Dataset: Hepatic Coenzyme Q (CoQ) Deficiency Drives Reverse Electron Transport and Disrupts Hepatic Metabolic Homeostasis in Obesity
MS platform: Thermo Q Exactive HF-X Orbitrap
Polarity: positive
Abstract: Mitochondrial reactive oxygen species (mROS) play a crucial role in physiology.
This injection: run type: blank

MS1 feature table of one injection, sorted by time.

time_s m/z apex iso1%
1177 192.158 8.8e3 -
1179 203.036 3.8e4 -
1179 251.047 1.5e4 -
1179 277.202 1.2e4 -
1179 114.069 1.0e4 -
1179 200.000 9.6e3 -
1179 209.139 8.0e3 -
1179 169.134 7.9e3 -
1179 221.898 6.7e3 -
1180 309.228 1.5e4 -
1180 298.111 1.1e4 -
1180 226.211 1.1e4 -
1180 239.284 7.3e3 -
1181 225.197 1.1e4 -
1181 184.920 7.8e3 -
1181 226.905 7.0e3 -
1181 252.929 5.5e3 -
1183 285.183 1.3e4 -
1183 283.263 6.8e3 -
1184 276.208 1.1e4 -
1184 209.165 1.1e4 -
1185 254.180 1.3e4 -
1185 81.045 1.3e4 -
1185 340.883 9.5e3 -
1185 203.184 8.9e3 -
1185 179.155 8.0e3 -
1185 312.156 6.2e3 -
1187 136.112 1.2e4 -
1187 127.076 9.1e3 -
1188 625.633 8.3e3 -
1188 135.081 6.3e3 -
1190 702.636 1.4e4 -
1190 72.082 1.0e4 -
1190 150.113 1.0e4 -
1190 350.897 9.5e3 -
1190 239.015 8.3e3 -
1191 274.911 2.1e4 -
1191 281.090 9.4e3 -
1191 129.957 7.5e3 -
1192 174.113 1.2e4 -
